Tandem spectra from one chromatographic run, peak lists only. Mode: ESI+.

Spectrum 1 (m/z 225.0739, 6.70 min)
```
#1 57.0711: 11
#2 90.9734: 9
#3 146.9616: 11
#4 180.8856: 4
#5 188.9169: 14
#6 192.8980: 2
#7 192.9390: 28
#8 192.9655: 6
#9 193.0112: 12
#10 195.0057: 5
#11 195.8926: 2
#12 207.0196: 5
#13 209.0189: 2
#14 210.1250: 2
#15 225.0744: 100
```

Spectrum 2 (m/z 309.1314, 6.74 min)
```
#1 87.9784: 9
#2 111.0092: 14
#3 186.9932: 10
#4 207.0978: 17
#5 213.9397: 15
#6 215.1038: 12
#7 220.1555: 14
#8 221.1146: 10
#9 230.9424: 10
#10 231.9591: 11
#11 240.9222: 18
#12 244.8905: 9
#13 252.9102: 9
#14 262.8244: 10
#15 272.8698: 14
#16 290.9424: 9
#17 291.2445: 11
#18 309.1312: 100
```

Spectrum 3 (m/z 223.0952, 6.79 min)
```
#1 56.9647: 50
#2 57.9850: 34
#3 73.0271: 38
#4 74.9282: 30
#5 84.9594: 100
#6 126.9670: 32
#7 159.0156: 27
#8 160.9186: 64
#9 160.9923: 36
#10 162.9086: 71
#11 163.1262: 37
#12 165.9655: 53
#13 172.9384: 52
#14 178.0467: 31
#15 190.9466: 41
#16 191.0318: 35
#17 204.8850: 34
#18 223.0966: 58
```

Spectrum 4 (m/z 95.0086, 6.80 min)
```
#1 62.9788: 3
#2 87.9886: 11
#3 95.0080: 100
```

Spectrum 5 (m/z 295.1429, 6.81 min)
```
#1 80.9473: 7
#2 84.0414: 6
#3 84.9594: 10
#4 120.0786: 14
#5 124.9903: 7
#6 134.1170: 5
#7 156.1408: 5
#8 162.0403: 100
#9 166.0867: 8
#10 167.0951: 6
#11 187.9115: 6
#12 189.0847: 5
#13 226.9054: 6
#14 226.9639: 10
#15 230.9559: 6
#16 230.9751: 8
#17 240.0512: 6
#18 259.9555: 5
```

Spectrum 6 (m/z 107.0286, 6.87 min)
```
#1 59.0070: 100
#2 59.0348: 3
#3 60.9838: 3
#4 63.9934: 2
#5 68.9819: 12
#6 74.9313: 90
#7 75.0033: 87
#8 75.0696: 5
#9 77.0192: 42
#10 79.0536: 5
#11 88.9507: 24
#12 89.0191: 37
#13 91.0539: 6
#14 107.0291: 12
```

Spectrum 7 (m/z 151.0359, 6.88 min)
```
#1 58.9519: 3
#2 68.9816: 10
#3 73.0032: 7
#4 79.0539: 4
#5 84.9598: 15
#6 86.9616: 23
#7 89.0001: 31
#8 94.8984: 10
#9 103.0145: 100
#10 110.9734: 4
#11 116.9313: 4
#12 119.0096: 17
#13 121.0128: 6
#14 122.9666: 4
#15 132.9032: 5
#16 133.0218: 6
#17 137.0179: 3
#18 149.0188: 6
```

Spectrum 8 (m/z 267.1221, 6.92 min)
```
#1 74.9284: 15
#2 74.9553: 1
#3 204.9348: 9
#4 206.9595: 5
#5 206.9921: 8
#6 212.9157: 3
#7 216.8585: 7
#8 232.8659: 9
#9 233.8302: 1
#10 234.8265: 7
#11 234.9533: 21
#12 235.0132: 3
#13 235.0599: 2
#14 235.8966: 2
#15 248.8968: 5
#16 248.9422: 6
#17 254.9532: 1
#18 267.1213: 100
```

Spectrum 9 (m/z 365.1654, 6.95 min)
```
#1 52.9983: 8
#2 127.0342: 9
#3 145.0176: 20
#4 155.0694: 9
#5 171.0630: 18
#6 189.0440: 18
#7 233.0717: 80
#8 242.9908: 10
#9 259.0871: 35
#10 273.0905: 12
#11 277.0953: 39
#12 290.1127: 11
#13 290.8293: 15
#14 301.1213: 19
#15 301.8491: 9
#16 321.1227: 39
#17 333.1505: 55
#18 347.1684: 100
```

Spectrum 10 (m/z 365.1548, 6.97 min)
```
#1 155.0686: 2
#2 177.2025: 2
#3 189.0442: 17
#4 215.0605: 9
#5 215.0837: 3
#6 233.0717: 11
#7 245.0972: 4
#8 259.2490: 2
#9 273.0930: 2
#10 277.0969: 21
#11 301.1250: 8
#12 303.1086: 11
#13 321.1192: 13
#14 333.1534: 19
#15 347.1182: 3
#16 347.1440: 2
#17 347.1667: 5
#18 365.1556: 100
```

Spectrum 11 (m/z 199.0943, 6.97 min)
```
#1 58.9579: 35
#2 84.9581: 31
#3 120.9504: 9
#4 129.9244: 20
#5 134.8840: 8
#6 134.9413: 14
#7 136.9866: 25
#8 138.9646: 12
#9 139.0812: 4
#10 148.9509: 52
#11 150.9649: 12
#12 151.1990: 3
#13 166.9598: 13
#14 168.9824: 30
#15 176.8785: 17
#16 180.9752: 31
#17 181.0858: 4
#18 199.0961: 100
```

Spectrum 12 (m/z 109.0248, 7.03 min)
```
#1 59.0070: 8
#2 69.9857: 4
#3 75.0027: 5
#4 76.9268: 16
#5 76.9474: 1
#6 77.0735: 1
#7 79.0108: 10
#8 84.9575: 6
#9 89.9393: 13
#10 90.9765: 1
#11 92.9852: 12
#12 107.0091: 6
#13 107.0372: 1
#14 109.0254: 100
```

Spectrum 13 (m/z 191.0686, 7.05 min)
```
#1 69.0329: 32
#2 70.9822: 35
#3 84.9591: 100
#4 108.9776: 34
#5 114.9643: 19
#6 117.9484: 32
#7 117.9594: 14
#8 122.9396: 25
#9 124.9562: 21
#10 131.0134: 25
#11 135.9032: 15
#12 140.9251: 20
#13 144.9564: 20
#14 147.0785: 16
#15 161.0328: 29
#16 172.9765: 13
#17 182.0715: 59
#18 191.0676: 19
```

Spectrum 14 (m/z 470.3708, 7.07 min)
```
#1 100.1131: 10
#2 127.0739: 5
#3 209.1624: 4
#4 227.1729: 6
#5 273.0027: 4
#6 304.8044: 6
#7 336.2178: 2
#8 337.2101: 3
#9 343.3087: 3
#10 351.9738: 5
#11 378.9665: 3
#12 379.8114: 3
#13 380.8423: 4
#14 410.0978: 4
#15 425.2820: 4
#16 436.3316: 4
#17 453.3394: 10
#18 470.3711: 100
```

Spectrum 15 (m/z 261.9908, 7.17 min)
```
#1 68.0241: 27
#2 84.9604: 32
#3 98.0327: 21
#4 113.0592: 16
#5 119.0864: 5
#6 124.0065: 100
#7 124.0956: 8
#8 127.0388: 33
#9 147.9604: 10
#10 156.0230: 18
#11 156.0758: 17
#12 168.9830: 12
#13 198.9409: 16
#14 199.1154: 7
#15 204.8985: 6
#16 211.9287: 7
#17 226.8309: 8
#18 253.0485: 29
```

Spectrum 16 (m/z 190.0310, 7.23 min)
```
#1 80.9464: 72
#2 82.0159: 17
#3 84.9638: 60
#4 98.9764: 100
#5 100.1113: 14
#6 100.9915: 21
#7 121.9520: 39
#8 122.9499: 25
#9 124.9244: 17
#10 126.0181: 20
#11 130.0137: 93
#12 158.0592: 57
#13 159.0805: 11
#14 160.0378: 63
#15 160.0656: 7
#16 169.9373: 42
#17 172.9598: 58
#18 190.0277: 38
```

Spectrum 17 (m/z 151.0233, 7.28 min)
```
#1 56.9434: 3
#2 77.0384: 10
#3 84.9591: 15
#4 84.9785: 2
#5 85.9623: 8
#6 86.9623: 13
#7 98.8920: 1
#8 102.9497: 10
#9 103.0139: 59
#10 118.9845: 21
#11 119.0109: 23
#12 123.0263: 53
#13 123.1171: 2
#14 133.0213: 23
#15 134.9411: 3
#16 151.0215: 100
```

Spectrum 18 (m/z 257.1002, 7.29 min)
```
#1 74.9287: 11
#2 83.0192: 7
#3 160.9357: 21
#4 180.9183: 10
#5 188.9043: 11
#6 192.0532: 5
#7 206.9341: 7
#8 207.9511: 14
#9 209.8903: 16
#10 226.9939: 18
#11 228.9336: 19
#12 228.9650: 3
#13 238.8828: 2
#14 239.0760: 12
#15 239.8910: 15
#16 239.9973: 4
#17 254.0493: 5
#18 257.0988: 100
```

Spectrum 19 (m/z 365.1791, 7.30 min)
```
#1 112.0463: 27
#2 136.1140: 24
#3 155.0696: 52
#4 156.0730: 32
#5 169.9359: 23
#6 170.0883: 24
#7 171.0648: 29
#8 184.1070: 37
#9 199.0980: 23
#10 200.1008: 22
#11 215.0865: 34
#12 227.1263: 27
#13 230.1145: 26
#14 243.1198: 21
#15 259.1168: 58
#16 305.8615: 42
#17 347.1682: 100
#18 365.1779: 46
```

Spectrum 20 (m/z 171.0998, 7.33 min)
```
#1 68.9817: 40
#2 74.9303: 84
#3 84.9597: 12
#4 92.9667: 11
#5 104.9579: 16
#6 113.0636: 8
#7 118.9468: 3
#8 120.9546: 17
#9 121.0041: 100
#10 121.0628: 4
#11 122.9665: 46
#12 134.9393: 17
#13 135.0216: 43
#14 138.9644: 45
#15 152.9756: 17
#16 153.0305: 15
#17 171.0998: 58
```

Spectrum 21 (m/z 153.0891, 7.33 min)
```
#1 55.0029: 28
#2 58.9588: 31
#3 72.9880: 13
#4 75.0003: 24
#5 77.0152: 44
#6 81.0330: 14
#7 88.9517: 100
#8 93.0318: 10
#9 93.0726: 18
#10 95.0093: 19
#11 102.9969: 24
#12 111.0420: 41
#13 116.9283: 30
#14 118.9290: 51
#15 120.9550: 21
#16 134.9442: 21
#17 135.0225: 25
#18 153.0930: 15
```

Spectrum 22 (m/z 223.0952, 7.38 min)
```
#1 67.9455: 1
#2 84.9583: 10
#3 170.9802: 2
#4 177.0043: 1
#5 177.0679: 1
#6 190.8518: 5
#7 190.8758: 5
#8 190.9093: 2
#9 190.9444: 14
#10 190.9835: 10
#11 204.8896: 10
#12 204.9149: 12
#13 204.9495: 5
#14 204.9696: 4
#15 205.0783: 1
#16 207.9254: 1
#17 214.0731: 1
#18 223.0939: 100
```

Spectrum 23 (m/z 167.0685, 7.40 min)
```
#1 68.9921: 7
#2 76.9510: 8
#3 84.9599: 21
#4 101.0090: 4
#5 116.9576: 13
#6 116.9875: 11
#7 122.9705: 3
#8 133.9085: 11
#9 134.8852: 31
#10 134.9400: 17
#11 134.9588: 83
#12 135.0215: 3
#13 135.0334: 4
#14 136.9867: 4
#15 148.9387: 4
#16 149.0179: 15
#17 151.0199: 8
#18 167.0675: 100
```

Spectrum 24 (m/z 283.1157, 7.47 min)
```
#1 84.9580: 23
#2 89.0594: 18
#3 111.0054: 31
#4 153.0893: 100
#5 153.1112: 20
#6 200.9286: 26
#7 201.0025: 27
#8 204.9436: 24
#9 207.0348: 47
#10 209.0778: 98
#11 213.8699: 28
#12 214.9130: 35
#13 228.9064: 59
#14 232.9137: 57
#15 233.9110: 32
#16 246.9541: 34
#17 247.9585: 22
#18 265.0988: 31
```

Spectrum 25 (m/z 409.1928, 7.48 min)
```
#1 68.0231: 4
#2 82.0021: 4
#3 156.0757: 7
#4 199.0918: 7
#5 215.0887: 6
#6 233.0730: 5
#7 261.1304: 4
#8 262.9865: 4
#9 273.1256: 4
#10 283.1225: 4
#11 300.8539: 4
#12 321.1223: 6
#13 345.1502: 15
#14 361.1497: 12
#15 365.1460: 4
#16 377.1790: 40
#17 391.1930: 16
#18 409.1939: 100
```

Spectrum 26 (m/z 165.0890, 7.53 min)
```
#1 56.9430: 56
#2 68.9815: 19
#3 84.9589: 45
#4 88.9691: 100
#5 88.9963: 38
#6 100.9305: 69
#7 101.0107: 26
#8 102.9699: 55
#9 103.0158: 41
#10 103.9752: 13
#11 104.9911: 19
#12 107.0139: 29
#13 117.0310: 66
#14 125.9359: 14
#15 132.9031: 40
#16 135.9070: 23
#17 146.9610: 25
#18 147.0061: 17
```

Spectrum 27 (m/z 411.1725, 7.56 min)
```
#1 86.0943: 14
#2 145.0179: 14
#3 189.0425: 49
#4 223.9209: 16
#5 233.0713: 76
#6 277.0941: 16
#7 281.1021: 12
#8 281.8310: 16
#9 296.8543: 13
#10 310.8882: 14
#11 321.1182: 43
#12 323.8906: 12
#13 330.0015: 16
#14 362.0794: 12
#15 365.1469: 16
#16 393.1556: 100
#17 393.1963: 31
#18 411.1758: 46
```

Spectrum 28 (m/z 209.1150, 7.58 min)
```
#1 84.9592: 12
#2 98.9726: 7
#3 100.9293: 26
#4 102.9958: 32
#5 108.9816: 47
#6 109.0026: 5
#7 132.9390: 36
#8 136.9328: 44
#9 137.0767: 46
#10 162.9230: 23
#11 164.9455: 62
#12 164.9592: 34
#13 172.9313: 15
#14 172.9560: 100
#15 176.9637: 47
#16 188.9467: 30
#17 190.9374: 9
#18 190.9678: 41
```

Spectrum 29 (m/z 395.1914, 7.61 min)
```
#1 112.0457: 5
#2 127.0388: 5
#3 136.0749: 4
#4 171.0585: 5
#5 186.0844: 7
#6 200.1047: 2
#7 243.1201: 5
#8 287.1494: 3
#9 294.8390: 3
#10 308.8809: 3
#11 317.0887: 4
#12 323.9143: 5
#13 341.8788: 3
#14 342.0113: 6
#15 347.1683: 3
#16 377.1794: 100
#17 378.1836: 4
#18 395.1868: 14
```

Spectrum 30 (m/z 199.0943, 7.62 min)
```
#1 58.0286: 14
#2 72.0824: 17
#3 84.9594: 11
#4 96.0938: 28
#5 110.9411: 43
#6 111.0793: 28
#7 120.9555: 100
#8 123.0609: 22
#9 135.0220: 52
#10 135.0649: 23
#11 148.9439: 30
#12 150.9599: 13
#13 162.9705: 28
#14 166.9625: 23
#15 167.0466: 26
#16 168.9607: 21
#17 172.8662: 13
#18 199.0928: 36
```

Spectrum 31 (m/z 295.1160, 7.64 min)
```
#1 73.0270: 4
#2 84.9605: 12
#3 179.1012: 3
#4 186.8613: 3
#5 207.1005: 18
#6 212.9419: 11
#7 223.0948: 5
#8 226.8925: 7
#9 226.9243: 5
#10 227.8542: 4
#11 230.9592: 4
#12 233.1120: 3
#13 237.1052: 5
#14 240.8895: 5
#15 247.8870: 7
#16 249.1119: 6
#17 258.9487: 4
#18 295.1170: 100
```

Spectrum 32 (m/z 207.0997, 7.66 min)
```
#1 56.9657: 65
#2 84.9605: 100
#3 127.0084: 25
#4 128.9854: 43
#5 131.0258: 22
#6 133.0630: 28
#7 142.9396: 29
#8 144.9591: 25
#9 148.9951: 39
#10 154.9759: 35
#11 156.9744: 69
#12 172.9861: 19
#13 174.9674: 42
#14 174.9849: 71
#15 186.9128: 17
#16 188.9132: 43
#17 189.9398: 33
#18 207.0996: 38
```

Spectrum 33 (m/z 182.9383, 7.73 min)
```
#1 118.9618: 10
#2 132.9047: 7
#3 133.0245: 11
#4 134.9595: 6
#5 136.9324: 40
#6 136.9829: 15
#7 146.9812: 3
#8 150.9384: 10
#9 150.9874: 16
#10 151.0366: 41
#11 151.0621: 3
#12 154.8970: 12
#13 164.9344: 15
#14 164.9698: 23
#15 165.0200: 25
#16 165.0514: 57
#17 168.9110: 19
#18 182.9390: 100
```

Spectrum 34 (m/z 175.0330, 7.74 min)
```
#1 59.0498: 8
#2 62.9907: 9
#3 68.9972: 23
#4 74.9444: 11
#5 84.9606: 100
#6 100.9916: 18
#7 110.9760: 6
#8 111.0120: 18
#9 113.9704: 6
#10 116.0668: 6
#11 116.9327: 18
#12 129.0311: 8
#13 132.9336: 7
#14 138.9273: 21
#15 138.9503: 11
#16 142.9478: 6
#17 160.9949: 11
#18 165.8902: 13
```

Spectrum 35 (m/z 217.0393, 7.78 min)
```
#1 56.9651: 8
#2 84.9604: 100
#3 88.9545: 8
#4 107.0125: 6
#5 137.0241: 6
#6 142.9214: 8
#7 146.9038: 8
#8 148.9560: 11
#9 152.9780: 9
#10 153.0235: 7
#11 170.9346: 5
#12 173.9526: 8
#13 181.0117: 7
#14 181.9198: 8
#15 184.9610: 11
#16 186.9749: 8
#17 198.9327: 6
#18 198.9823: 6
```

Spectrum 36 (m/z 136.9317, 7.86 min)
```
#1 60.9875: 3
#2 76.9298: 2
#3 82.9589: 1
#4 90.9489: 1
#5 93.0113: 2
#6 106.9417: 3
#7 116.9863: 12
#8 118.9203: 4
#9 118.9548: 3
#10 118.9847: 14
#11 119.0063: 13
#12 136.9311: 100
```

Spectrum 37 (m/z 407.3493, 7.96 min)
```
#1 102.0919: 2
#2 114.1299: 3
#3 232.1916: 100
#4 233.1946: 2
#5 357.0184: 2
#6 357.8597: 3
#7 360.8040: 2
#8 375.1654: 14
```

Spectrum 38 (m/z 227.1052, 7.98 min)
```
#1 56.9667: 17
#2 84.9602: 52
#3 86.9657: 5
#4 100.9878: 15
#5 125.0592: 7
#6 130.0477: 13
#7 139.0540: 28
#8 145.0181: 16
#9 146.0186: 8
#10 148.9551: 10
#11 181.0737: 12
#12 183.0790: 40
#13 189.0391: 7
#14 190.0490: 7
#15 194.9344: 15
#16 195.0185: 8
#17 205.0932: 24
#18 227.1041: 100
```

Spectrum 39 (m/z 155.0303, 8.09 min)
```
#1 62.9824: 8
#2 64.9985: 10
#3 69.0676: 8
#4 74.9297: 10
#5 76.9980: 27
#6 84.9602: 9
#7 90.9048: 50
#8 90.9800: 26
#9 92.9933: 26
#10 95.0083: 100
#11 101.9579: 7
#12 105.0065: 7
#13 106.9529: 20
#14 106.9979: 8
#15 122.9291: 15
#16 124.9636: 11
#17 136.9079: 8
#18 136.9315: 21
```

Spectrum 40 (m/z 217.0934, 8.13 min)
```
#1 68.9808: 25
#2 81.0175: 12
#3 84.9598: 18
#4 98.9931: 33
#5 109.0377: 11
#6 114.0082: 22
#7 115.0245: 58
#8 120.9533: 10
#9 122.9710: 15
#10 134.9691: 14
#11 143.0188: 42
#12 143.0551: 23
#13 161.0289: 58
#14 168.9168: 28
#15 171.0851: 48
#16 180.9727: 12
#17 198.9318: 25
#18 217.0936: 100
```

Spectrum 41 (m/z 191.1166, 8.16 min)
```
#1 72.9353: 19
#2 80.9466: 44
#3 84.9604: 100
#4 99.0004: 17
#5 100.9922: 18
#6 101.9869: 23
#7 105.0132: 39
#8 116.9310: 18
#9 118.9790: 14
#10 120.9525: 31
#11 128.9441: 42
#12 132.9696: 18
#13 145.0043: 22
#14 154.9621: 29
#15 161.0387: 18
#16 161.0942: 29
#17 163.0232: 28
#18 173.0573: 19
```

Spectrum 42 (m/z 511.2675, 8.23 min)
```
#1 136.0739: 5
#2 199.0973: 4
#3 234.9441: 5
#4 242.0687: 5
#5 267.1162: 4
#6 377.0284: 3
#7 404.7950: 3
#8 415.8162: 4
#9 421.2110: 4
#10 422.2123: 3
#11 435.2199: 15
#12 440.9856: 4
#13 442.8059: 3
#14 453.2388: 2
#15 455.7555: 9
#16 479.2469: 20
#17 493.2538: 2
#18 511.2687: 100
```

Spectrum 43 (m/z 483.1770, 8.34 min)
```
#1 82.9440: 3
#2 87.0386: 2
#3 186.0858: 3
#4 219.0449: 4
#5 233.0665: 11
#6 277.0974: 3
#7 319.2359: 7
#8 327.0244: 5
#9 375.9894: 3
#10 409.1760: 100
#11 410.1767: 6
#12 443.0259: 3
```

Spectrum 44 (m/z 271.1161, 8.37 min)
```
#1 56.9654: 32
#2 83.0231: 100
#3 98.9771: 53
#4 135.0614: 39
#5 149.1080: 33
#6 162.9150: 27
#7 174.9572: 34
#8 189.0905: 40
#9 197.0737: 48
#10 207.0659: 26
#11 211.0262: 38
#12 220.9259: 84
#13 221.9287: 42
#14 234.9686: 33
#15 239.0628: 67
#16 249.0853: 59
#17 252.9105: 80
#18 252.9759: 72
```

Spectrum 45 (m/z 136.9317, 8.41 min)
```
#1 88.9983: 4
#2 98.9910: 2
#3 105.0333: 2
#4 106.9450: 10
#5 106.9690: 1
#6 108.9535: 2
#7 118.9883: 13
#8 119.0091: 11
#9 119.9488: 2
#10 120.9487: 5
#11 135.0118: 2
#12 136.9316: 100
```

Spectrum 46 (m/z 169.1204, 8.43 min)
```
#1 76.9292: 31
#2 84.9593: 7
#3 90.9453: 5
#4 103.0139: 9
#5 118.9193: 54
#6 118.9699: 21
#7 119.0106: 17
#8 119.1444: 4
#9 119.8686: 2
#10 122.9480: 22
#11 133.0239: 42
#12 136.9315: 100
#13 137.0207: 26
#14 151.0249: 23
#15 151.0359: 17
#16 151.9236: 19
#17 162.9319: 40
#18 169.1217: 36
```

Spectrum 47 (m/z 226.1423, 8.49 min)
```
#1 55.0516: 8
#2 84.9601: 55
#3 97.9931: 5
#4 109.0311: 6
#5 134.0258: 3
#6 136.9380: 2
#7 148.9554: 4
#8 150.8679: 4
#9 162.9273: 5
#10 162.9721: 5
#11 180.9368: 8
#12 193.9342: 5
#13 194.1155: 100
#14 194.7856: 2
#15 194.9324: 5
#16 207.9718: 9
#17 208.0651: 8
#18 226.1410: 14
```

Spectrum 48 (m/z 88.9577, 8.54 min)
```
#1 57.0697: 65
#2 59.0114: 3
#3 60.9504: 33
#4 60.9852: 71
#5 61.0035: 37
#6 65.9792: 48
#7 70.9781: 13
#8 74.9713: 29
#9 78.9943: 34
#10 79.0286: 2
#11 79.9812: 100
#12 80.0296: 2
#13 84.9579: 86
#14 86.9526: 23
```

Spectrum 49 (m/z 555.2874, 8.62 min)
```
#1 111.0407: 6
#2 125.0595: 4
#3 196.0685: 5
#4 307.1527: 3
#5 370.0875: 4
#6 402.2152: 4
#7 403.2439: 3
#8 419.1513: 3
#9 437.1646: 3
#10 442.8167: 3
#11 455.1306: 3
#12 479.2484: 20
#13 480.2482: 5
#14 486.9980: 4
#15 523.2666: 22
#16 523.6286: 4
#17 546.2374: 7
#18 555.2918: 100
```

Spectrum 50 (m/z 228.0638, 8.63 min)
```
#1 84.9602: 88
#2 88.9529: 31
#3 114.9701: 65
#4 124.9942: 28
#5 149.0237: 43
#6 150.9134: 21
#7 163.9403: 46
#8 165.9347: 52
#9 177.9768: 52
#10 178.9780: 100
#11 179.9935: 50
#12 181.0653: 69
#13 181.9066: 36
#14 182.1538: 74
#15 192.0026: 51
#16 194.9355: 40
#17 200.9522: 65
#18 210.9281: 60
```

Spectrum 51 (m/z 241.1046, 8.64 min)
```
#1 79.0544: 8
#2 84.9578: 25
#3 95.0326: 15
#4 127.0040: 7
#5 149.0941: 7
#6 153.0210: 19
#7 169.0479: 4
#8 172.9352: 7
#9 175.9184: 6
#10 181.0481: 11
#11 181.0647: 20
#12 188.9366: 8
#13 190.9421: 30
#14 190.9652: 13
#15 192.9729: 13
#16 204.9154: 12
#17 208.8738: 18
#18 241.1039: 100
```

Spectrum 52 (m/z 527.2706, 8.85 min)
```
#1 111.0433: 2
#2 113.0602: 5
#3 139.0321: 2
#4 140.0795: 4
#5 172.0712: 4
#6 244.1331: 2
#7 271.1540: 3
#8 287.1511: 9
#9 303.1406: 4
#10 317.1588: 4
#11 366.1971: 4
#12 401.1609: 3
#13 405.2140: 3
#14 479.2538: 3
#15 509.2585: 100
#16 509.9068: 2
#17 510.2622: 16
#18 527.2755: 55
```

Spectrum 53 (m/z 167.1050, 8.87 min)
```
#1 58.9419: 60
#2 82.0631: 10
#3 84.9586: 99
#4 86.0937: 36
#5 88.9527: 100
#6 98.9868: 40
#7 103.0057: 37
#8 104.9497: 37
#9 104.9666: 44
#10 106.9764: 28
#11 107.0822: 34
#12 109.0638: 26
#13 120.9530: 60
#14 127.9136: 17
#15 134.9407: 13
#16 136.9838: 16
#17 148.9567: 16
#18 148.9982: 24
```

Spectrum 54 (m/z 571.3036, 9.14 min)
```
#1 69.0333: 3
#2 83.0484: 3
#3 105.0694: 3
#4 125.0723: 4
#5 131.0853: 4
#6 188.1011: 3
#7 199.0964: 3
#8 214.1191: 3
#9 245.1547: 3
#10 287.1471: 4
#11 291.1912: 4
#12 386.1885: 3
#13 497.2298: 14
#14 498.2307: 5
#15 507.2722: 4
#16 525.3249: 2
#17 553.2841: 100
#18 554.2854: 10
```

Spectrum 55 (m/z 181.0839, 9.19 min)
```
#1 51.9401: 10
#2 56.9632: 13
#3 72.0694: 5
#4 84.9596: 100
#5 87.0194: 9
#6 88.9518: 9
#7 89.0597: 8
#8 93.0100: 8
#9 111.0407: 12
#10 116.9316: 13
#11 116.9747: 5
#12 121.0099: 15
#13 121.0635: 6
#14 122.9682: 9
#15 134.9419: 15
#16 139.9305: 15
#17 148.9339: 6
#18 163.0164: 10
```

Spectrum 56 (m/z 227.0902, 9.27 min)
```
#1 84.9565: 5
#2 166.9420: 3
#3 167.8791: 1
#4 180.9456: 3
#5 192.0026: 8
#6 194.8577: 1
#7 194.9336: 44
#8 194.9595: 18
#9 195.0460: 2
#10 195.9324: 6
#11 196.2281: 3
#12 197.9355: 1
#13 202.0192: 5
#14 208.9533: 5
#15 227.0889: 100
```

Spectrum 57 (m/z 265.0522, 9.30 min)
```
#1 140.0366: 4
#2 196.9556: 2
#3 200.9392: 7
#4 205.0784: 2
#5 212.1705: 2
#6 225.8819: 7
#7 229.0810: 14
#8 230.8920: 7
#9 232.8125: 3
#10 232.8934: 3
#11 233.0461: 2
#12 239.9079: 10
#13 239.9419: 1
#14 246.9209: 7
#15 248.0501: 6
#16 249.9082: 2
#17 255.9604: 5
#18 265.0507: 100
```

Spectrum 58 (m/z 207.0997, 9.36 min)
```
#1 118.9714: 1
#2 127.0350: 1
#3 132.0534: 4
#4 132.0735: 1
#5 161.0065: 3
#6 174.9613: 2
#7 174.9995: 2
#8 175.0236: 2
#9 177.0494: 1
#10 178.9604: 1
#11 179.0629: 3
#12 188.9279: 1
#13 189.0083: 2
#14 207.1002: 100
```

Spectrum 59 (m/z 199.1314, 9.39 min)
```
#1 84.9610: 30
#2 88.9495: 7
#3 98.9865: 3
#4 120.1401: 2
#5 120.9551: 19
#6 122.9706: 5
#7 136.9301: 8
#8 148.9559: 7
#9 150.9956: 8
#10 151.0559: 14
#11 152.9043: 2
#12 153.0247: 1
#13 166.9427: 19
#14 166.9574: 16
#15 168.0123: 2
#16 168.9100: 3
#17 181.9989: 5
#18 199.1301: 100
```

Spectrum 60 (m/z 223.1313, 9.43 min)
```
#1 58.0641: 19
#2 84.9588: 100
#3 96.9366: 17
#4 105.0325: 44
#5 128.9419: 49
#6 131.0390: 53
#7 146.9370: 17
#8 147.9277: 27
#9 153.0206: 17
#10 162.9040: 24
#11 172.9570: 37
#12 173.0038: 16
#13 178.1239: 11
#14 178.9871: 29
#15 186.9325: 27
#16 187.0165: 19
#17 191.1066: 18
#18 204.9794: 31
```

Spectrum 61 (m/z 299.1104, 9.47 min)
```
#1 102.0558: 6
#2 109.0997: 28
#3 137.0280: 16
#4 172.9843: 12
#5 180.9785: 6
#6 192.9637: 19
#7 193.0858: 18
#8 198.9094: 14
#9 207.9124: 29
#10 213.0739: 34
#11 220.8740: 19
#12 231.8194: 15
#13 249.1666: 11
#14 258.8081: 43
#15 267.0515: 12
#16 280.9243: 14
#17 281.0345: 10
#18 299.1092: 100
```

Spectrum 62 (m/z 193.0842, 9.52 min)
```
#1 67.0534: 42
#2 68.9826: 36
#3 69.0324: 26
#4 74.9316: 21
#5 84.9605: 100
#6 102.9954: 18
#7 118.9125: 26
#8 128.9981: 34
#9 131.0117: 69
#10 132.9867: 36
#11 134.9413: 28
#12 135.0425: 30
#13 144.9535: 11
#14 147.0110: 15
#15 160.9910: 22
#16 161.0154: 25
#17 164.9856: 13
#18 176.0434: 34
```

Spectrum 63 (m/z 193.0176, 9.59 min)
```
#1 84.9608: 21
#2 109.0119: 5
#3 116.9760: 9
#4 117.0011: 83
#5 128.9491: 10
#6 131.0097: 13
#7 139.0034: 12
#8 139.0649: 2
#9 143.0143: 2
#10 149.0482: 2
#11 152.9177: 7
#12 156.9507: 6
#13 160.9922: 100
#14 179.0040: 11
```

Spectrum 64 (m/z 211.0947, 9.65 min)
```
#1 74.9281: 13
#2 88.9803: 56
#3 117.0038: 50
#4 117.0274: 5
#5 147.1147: 10
#6 149.0224: 8
#7 160.9883: 18
#8 164.9820: 50
#9 175.0392: 26
#10 180.2280: 17
#11 190.9402: 32
#12 211.0922: 100
```

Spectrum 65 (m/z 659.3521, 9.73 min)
```
#1 470.0963: 4
#2 576.2007: 4
#3 580.7488: 3
#4 613.2664: 1
#5 619.7570: 4
#6 633.3477: 2
#7 644.1636: 2
#8 647.9539: 4
#9 651.3061: 4
#10 651.3878: 1
#11 652.3851: 3
#12 652.9084: 2
#13 655.9474: 1
#14 656.4502: 4
#15 656.9074: 3
#16 657.2391: 2
#17 657.2738: 5
#18 659.3514: 100
```

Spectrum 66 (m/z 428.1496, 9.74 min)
```
#1 84.0789: 3
#2 93.0689: 2
#3 160.9862: 11
#4 232.1874: 1
#5 268.1621: 2
#6 271.1476: 2
#7 290.1484: 41
#8 291.1506: 2
#9 314.1799: 1
#10 338.1385: 1
#11 346.8552: 3
#12 382.2531: 1
#13 383.0780: 2
#14 390.0183: 1
#15 392.1707: 3
#16 392.8345: 2
#17 410.1223: 1
#18 428.1487: 100
```

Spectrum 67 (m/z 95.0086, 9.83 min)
```
#1 75.0008: 10
#2 76.9942: 4
#3 79.9855: 8
#4 92.9951: 4
#5 95.0084: 100
```

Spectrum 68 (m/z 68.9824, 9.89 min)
```
#1 59.4674: 100
#2 59.4812: 20
```

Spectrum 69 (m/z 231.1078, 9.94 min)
```
#1 58.0633: 17
#2 69.0165: 25
#3 84.9616: 25
#4 95.0333: 24
#5 97.0510: 42
#6 139.0613: 31
#7 141.0790: 60
#8 157.8862: 12
#9 166.9544: 25
#10 173.0431: 22
#11 175.0441: 8
#12 185.0479: 8
#13 185.0999: 69
#14 198.9386: 19
#15 198.9907: 14
#16 212.9435: 14
#17 213.9400: 12
#18 231.1090: 100
```

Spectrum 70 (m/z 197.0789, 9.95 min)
```
#1 56.9645: 40
#2 56.9784: 5
#3 87.0211: 81
#4 102.9680: 74
#5 133.0485: 59
#6 133.0708: 5
#7 137.9302: 100
#8 137.9530: 9
#9 146.9605: 42
#10 147.0410: 62
#11 161.0138: 12
#12 197.0769: 51
```

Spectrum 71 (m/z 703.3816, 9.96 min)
```
#1 71.0467: 8
#2 79.0542: 7
#3 81.0316: 10
#4 83.0489: 12
#5 91.0531: 8
#6 93.0723: 9
#7 101.0585: 6
#8 167.1079: 10
#9 187.1101: 6
#10 377.2263: 5
#11 517.8450: 8
#12 593.3299: 5
#13 606.0510: 6
#14 628.0157: 8
#15 629.3064: 31
#16 685.3624: 100
#17 686.3720: 10
#18 703.3878: 96
```

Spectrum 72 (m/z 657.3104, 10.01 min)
```
#1 643.4044: 9
#2 645.1180: 9
#3 645.8336: 9
#4 650.1947: 9
#5 651.5859: 9
#6 652.6363: 9
#7 653.3642: 9
#8 653.7063: 9
#9 653.8732: 10
#10 654.1797: 10
#11 654.5792: 9
#12 654.7426: 10
#13 654.7941: 11
#14 655.2347: 19
#15 655.4699: 17
#16 655.6813: 10
#17 655.7385: 20
#18 657.3100: 100
```

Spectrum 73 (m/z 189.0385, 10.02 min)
```
#1 84.9612: 52
#2 88.9677: 12
#3 100.9637: 20
#4 101.0933: 50
#5 108.0951: 12
#6 112.9741: 38
#7 112.9905: 100
#8 114.0070: 6
#9 115.0579: 29
#10 130.9588: 77
#11 138.9419: 7
#12 140.9651: 55
#13 143.0196: 33
#14 144.9246: 46
#15 152.9044: 18
#16 156.0877: 14
```

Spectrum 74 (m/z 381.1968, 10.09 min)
```
#1 89.0599: 1
#2 213.1075: 1
#3 221.1405: 1
#4 304.6989: 1
#5 305.1508: 1
#6 316.9567: 2
#7 323.1453: 1
#8 362.9386: 1
#9 364.1513: 1
#10 364.7607: 1
#11 373.2132: 11
#12 381.1959: 100
```

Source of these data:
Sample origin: Mus musculus
Instrument: 6545 Q-TOF LC/MS
Extract: chloroform-methanol-water (1:3:1)
Treatment: no ARDS, untreated
Material: bronchoalveolar lavage fluid
Latitude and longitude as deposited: 40.00 N, 83.02 W
Health: healthy
Dataset: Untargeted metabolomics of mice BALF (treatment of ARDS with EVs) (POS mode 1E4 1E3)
